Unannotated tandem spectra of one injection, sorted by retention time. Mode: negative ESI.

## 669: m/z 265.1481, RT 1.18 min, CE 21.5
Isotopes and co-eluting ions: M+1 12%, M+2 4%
Ion m/z;int [%]
265.1480;100
96.9583;1

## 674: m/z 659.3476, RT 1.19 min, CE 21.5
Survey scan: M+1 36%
Ion m/z;int [%]
265.1479;100

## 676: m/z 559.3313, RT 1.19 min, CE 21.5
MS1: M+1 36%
Ion m/z;int [%]
265.1479;100

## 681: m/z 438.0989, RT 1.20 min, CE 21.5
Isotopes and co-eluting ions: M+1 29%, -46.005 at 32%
Ion m/z;int [%]
393.1013;100
144.9223;85
115.9194;52
100.9322;31
99.9244;25
116.9271;21
358.0885;18
171.9460;9
219.1130;7
320.0716;6
174.0397;4
145.9297;4
175.0231;4
362.9071;3
325.7225;2

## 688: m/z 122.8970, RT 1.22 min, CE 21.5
Ion m/z;int [%]
71.0620;100
122.8967;30
95.0120;28

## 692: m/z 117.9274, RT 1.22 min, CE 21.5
Ion m/z;int [%]
117.9272;100
99.9244;41
100.9246;7
101.9227;4
101.9285;1
54.9775;1
72.9579;1

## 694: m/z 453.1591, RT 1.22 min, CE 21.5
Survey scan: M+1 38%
Ion m/z;int [%]
158.9745;100
115.9195;34
100.9322;22
112.9842;7
115.9125;5
228.0174;5
147.0026;4
56.0727;4

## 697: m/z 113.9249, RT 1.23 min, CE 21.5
Ion m/z;int [%]
113.9249;100
68.9943;44
69.9976;38
97.9299;12
108.9544;2

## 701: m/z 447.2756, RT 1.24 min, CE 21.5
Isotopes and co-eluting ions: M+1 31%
Ion m/z;int [%]
223.1700;100
267.1603;69
69.1003;26
301.0352;11
300.0274;7
179.1068;6
101.0595;4
59.0124;3
225.0083;3
387.2539;2
223.1927;2
267.1304;2

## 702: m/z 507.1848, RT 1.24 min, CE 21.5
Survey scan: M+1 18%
Ion m/z;int [%]
112.9842;100
68.9943;8

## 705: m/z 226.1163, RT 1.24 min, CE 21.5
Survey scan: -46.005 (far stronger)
Ion m/z;int [%]
180.1103;100
96.9917;10
179.1070;10
112.9842;4
182.1629;3
226.1166;3

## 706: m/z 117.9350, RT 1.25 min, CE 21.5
Ion m/z;int [%]
99.9244;100
100.9245;25
101.9227;11
54.0369;2

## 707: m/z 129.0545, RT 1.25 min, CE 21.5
Ion m/z;int [%]
70.0518;100
129.0543;46
67.0173;39
57.0331;28
85.0280;26
99.9244;20
101.0234;12
112.0582;11
104.0622;10

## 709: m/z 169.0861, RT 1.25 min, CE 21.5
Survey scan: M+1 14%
Ion m/z;int [%]
125.0959;100
169.0860;26
126.0995;4
141.0912;2
125.0595;2

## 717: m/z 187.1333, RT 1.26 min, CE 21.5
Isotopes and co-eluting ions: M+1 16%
Ion m/z;int [%]
187.1331;100
125.0959;25
141.1273;18
70.0080;7
59.0123;5
143.1062;3
99.9243;2
113.9251;2
169.0861;2
159.8924;2
70.0123;2
158.8923;2
169.1226;2
116.9275;1
143.8985;1
75.0069;1
129.0542;1
142.8968;1

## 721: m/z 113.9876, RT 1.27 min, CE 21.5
Ion m/z;int [%]
68.9943;100
69.9976;89
97.9298;30
113.9877;17
96.9327;3

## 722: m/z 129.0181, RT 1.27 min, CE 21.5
Ion m/z;int [%]
68.9907;100
85.0279;15
68.9949;15
129.0181;13
67.0173;11
99.9243;10
84.9835;9
57.0331;7
79.1148;4
105.1426;4
76.0695;4

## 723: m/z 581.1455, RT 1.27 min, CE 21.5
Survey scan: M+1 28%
Ion m/z;int [%]
581.1446;100
549.1158;11
112.9843;1
405.0958;1
537.2496;1
493.2596;1
384.6504;1
149.0105;1
62.9032;1
164.9005;1
121.1099;1
171.1647;1

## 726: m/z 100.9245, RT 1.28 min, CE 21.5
Ion m/z;int [%]
100.9246;100
57.0330;1
83.9294;1

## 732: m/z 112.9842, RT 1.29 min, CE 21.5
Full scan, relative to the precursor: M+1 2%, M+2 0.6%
Ion m/z;int [%]
68.9942;100
112.9842;9

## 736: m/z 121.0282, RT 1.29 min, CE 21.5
Ion m/z;int [%]
121.0282;100
94.0286;1

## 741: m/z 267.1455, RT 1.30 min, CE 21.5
Ion m/z;int [%]
223.1699;100
210.0892;36
59.0118;24
141.0908;7
225.1496;4
239.1660;4
249.1496;4
101.0593;3

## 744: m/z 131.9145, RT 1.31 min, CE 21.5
Ion m/z;int [%]
115.9193;100
99.9244;15
100.9321;7

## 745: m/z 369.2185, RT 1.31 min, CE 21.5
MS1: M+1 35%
Ion m/z;int [%]
112.9842;100
68.9943;6
295.1816;5
222.8562;4

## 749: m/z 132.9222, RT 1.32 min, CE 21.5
Ion m/z;int [%]
115.9194;100
132.9222;21
100.9322;7
116.9196;5

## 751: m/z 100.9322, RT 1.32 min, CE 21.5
Ion m/z;int [%]
100.9321;100
100.9246;50
99.9243;40
101.0593;2
101.0233;1

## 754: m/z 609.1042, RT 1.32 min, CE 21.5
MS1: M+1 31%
Ion m/z;int [%]
609.1039;100
69.0259;10
537.0836;1
112.9841;1

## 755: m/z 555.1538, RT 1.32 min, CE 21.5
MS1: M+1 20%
Ion m/z;int [%]
158.9745;100
115.9194;31
100.9322;13
159.9751;7
509.2935;3

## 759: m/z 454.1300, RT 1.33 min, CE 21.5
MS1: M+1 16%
Ion m/z;int [%]
409.1332;100
99.9245;85
144.9223;68
115.9193;45
100.9321;22
99.9305;13
53.0799;7

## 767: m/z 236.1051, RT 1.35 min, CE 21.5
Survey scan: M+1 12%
Ion m/z;int [%]
236.1052;100
192.1151;2
178.0396;1
103.9188;1
218.0940;1
176.0245;1
190.9281;1

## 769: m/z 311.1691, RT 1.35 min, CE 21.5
Ion m/z;int [%]
311.1698;100
171.1017;96
293.2123;67
139.1117;23
201.1126;20
275.2015;13
211.1341;8
185.1176;8
193.1231;7

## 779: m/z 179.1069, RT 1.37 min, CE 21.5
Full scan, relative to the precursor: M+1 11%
Ion m/z;int [%]
179.1068;100
69.9321;1

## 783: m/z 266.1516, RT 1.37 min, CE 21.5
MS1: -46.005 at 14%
Ion m/z;int [%]
266.1512;100
96.9590;1

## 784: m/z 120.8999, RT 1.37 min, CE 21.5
Ion m/z;int [%]
100.9241;100
70.8771;94
70.0442;89

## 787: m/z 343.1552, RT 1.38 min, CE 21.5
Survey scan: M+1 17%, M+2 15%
Ion m/z;int [%]
343.1552;100
149.9357;18
193.9259;11
208.8692;5
194.9245;3
148.9176;3
147.9199;3
255.2342;2
187.0946;2
224.8650;2
192.9283;2
286.8654;2
239.1582;2
182.8532;1
63.0333;1
91.9297;1
209.8663;1

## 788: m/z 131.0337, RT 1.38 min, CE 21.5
Ion m/z;int [%]
113.9249;100
99.9244;65
87.0436;29
131.0336;18
85.0642;18
114.9388;7
102.9880;7
78.8988;6
63.8993;6

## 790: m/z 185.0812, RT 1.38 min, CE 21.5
Ion m/z;int [%]
185.0811;100
141.0909;83
156.8936;20
125.0958;16
140.8986;12
123.0798;9
113.0965;6
56.0354;5
139.8880;5
103.0386;5
118.9257;5

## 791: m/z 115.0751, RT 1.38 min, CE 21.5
Ion m/z;int [%]
99.9243;100
115.0753;11
68.9942;10
97.9300;8

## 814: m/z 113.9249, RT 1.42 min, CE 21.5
Ion m/z;int [%]
113.9249;100
68.9943;45
69.9976;35
97.9300;13
109.9048;1
109.0864;1
52.9851;1

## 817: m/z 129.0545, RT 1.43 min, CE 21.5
Ion m/z;int [%]
99.9244;100
129.0546;99
67.0173;66
57.0331;64
85.0277;62
84.9835;51

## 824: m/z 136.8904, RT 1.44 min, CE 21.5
Ion m/z;int [%]
136.8905;100
93.0332;14
89.1084;2
117.9205;2
73.9477;2

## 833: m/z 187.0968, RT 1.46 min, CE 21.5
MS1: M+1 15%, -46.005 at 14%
Ion m/z;int [%]
187.0969;100
125.0958;42
113.9250;7
159.8926;5
99.9244;4
59.0124;3
169.0863;3
115.9193;3
158.8918;3
143.1062;2
141.1272;2
126.0992;2
97.9297;2
125.0593;2
143.0701;2
98.9377;2
142.8971;2
103.9918;2

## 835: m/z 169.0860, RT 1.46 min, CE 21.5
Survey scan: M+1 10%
Ion m/z;int [%]
125.0959;100
169.0861;28
70.8855;9
125.0598;5
71.0488;3
97.0646;3

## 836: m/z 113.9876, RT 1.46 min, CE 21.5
Ion m/z;int [%]
68.9943;100
69.9976;84
97.9298;35
70.0218;27
113.9878;16

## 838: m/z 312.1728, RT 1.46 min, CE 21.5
Ion m/z;int [%]
312.1720;100
294.2151;9
172.1054;9
171.1021;9
276.2050;3
140.1155;2
249.1482;2
201.1124;1
202.1161;1
218.1206;1
291.8237;1
52.9902;1

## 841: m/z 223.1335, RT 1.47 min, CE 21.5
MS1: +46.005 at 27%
Ion m/z;int [%]
223.1336;100
190.8879;9
162.8924;8
161.8843;5
129.0179;4
166.0621;4
195.1382;3
197.1352;2
177.0400;2

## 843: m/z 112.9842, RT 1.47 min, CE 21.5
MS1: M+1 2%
Ion m/z;int [%]
68.9942;100
112.9842;10

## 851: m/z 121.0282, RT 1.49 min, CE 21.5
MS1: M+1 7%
Ion m/z;int [%]
121.0282;100
93.0327;1
94.0282;1

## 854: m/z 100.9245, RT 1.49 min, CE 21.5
Ion m/z;int [%]
100.9321;100
100.9246;53
99.9244;39
101.0593;1
100.9024;1
100.8956;1

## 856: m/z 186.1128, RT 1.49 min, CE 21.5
Ion m/z;int [%]
186.1127;100
125.0959;65
142.0948;4
169.0854;3
158.8923;3
141.9036;3
142.8974;2
141.1272;2
142.1227;2
141.0904;2
112.9637;2
99.9240;2
139.8883;2
64.0167;2
118.8769;2
62.0817;2
66.9983;2

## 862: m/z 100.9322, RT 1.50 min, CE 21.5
Ion m/z;int [%]
100.9322;100
100.9246;40
99.9244;31
101.0595;1

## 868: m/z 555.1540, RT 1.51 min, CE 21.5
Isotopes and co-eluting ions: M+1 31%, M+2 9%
Ion m/z;int [%]
158.9744;100
115.9194;27
68.9932;20
100.9321;12
159.9749;7
509.2968;6
68.9975;6
116.9195;2

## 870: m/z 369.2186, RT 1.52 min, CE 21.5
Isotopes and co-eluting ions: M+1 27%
Ion m/z;int [%]
112.9843;100
68.9943;7
269.1728;7
295.1814;6
171.1016;6
276.1163;6
174.8574;5

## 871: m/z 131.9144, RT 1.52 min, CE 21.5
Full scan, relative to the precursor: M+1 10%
Ion m/z;int [%]
115.9194;100
99.9243;13
100.9321;6

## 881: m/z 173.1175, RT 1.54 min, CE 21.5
Ion m/z;int [%]
116.9273;100
111.0802;95
99.9244;83
173.1171;82
115.9193;79
99.0074;60
71.0123;40
100.9323;32
129.8779;25
129.9352;19
59.0124;18
57.0330;16
73.0280;15
70.9438;15
111.0074;14
129.0907;10
142.9972;10
127.1115;9

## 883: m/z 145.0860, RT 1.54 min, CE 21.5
Ion m/z;int [%]
115.9194;100
100.9322;78
116.9195;10
99.9246;8
101.9323;8
145.0859;5
101.0594;4
116.9273;4
99.0801;4
83.0487;4

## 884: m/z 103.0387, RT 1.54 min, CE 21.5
Ion m/z;int [%]
100.9245;100
57.0331;67
103.0389;44
59.0123;12
59.0486;9
99.9243;9
63.0581;7

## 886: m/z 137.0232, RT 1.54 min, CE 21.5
Ion m/z;int [%]
137.0233;100
93.0331;72
99.9244;7
124.1138;6
108.0203;6

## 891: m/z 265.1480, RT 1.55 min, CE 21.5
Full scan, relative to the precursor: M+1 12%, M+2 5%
Ion m/z;int [%]
265.1479;100
96.9584;1
79.9569;1

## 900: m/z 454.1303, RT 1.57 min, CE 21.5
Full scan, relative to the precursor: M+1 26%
Ion m/z;int [%]
409.1328;100
99.9243;75
144.9222;63
115.9193;39
100.9323;25
388.2082;7
176.0170;7
419.1554;7
304.9392;7
116.9275;7
267.0335;6
60.9931;5
222.9448;5
59.0433;5

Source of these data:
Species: Solanum lycopersicum
Acquired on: Thermo Q Exactive Plus Orbitrap
Preparation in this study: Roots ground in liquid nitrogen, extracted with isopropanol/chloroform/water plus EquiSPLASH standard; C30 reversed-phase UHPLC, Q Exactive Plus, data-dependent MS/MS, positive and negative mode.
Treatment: hypoxia (48 h waterlogging)
Method: C30 reversed phase, negative mode
Extract: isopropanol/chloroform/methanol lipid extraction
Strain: Moneymaker
Material: roots
Title: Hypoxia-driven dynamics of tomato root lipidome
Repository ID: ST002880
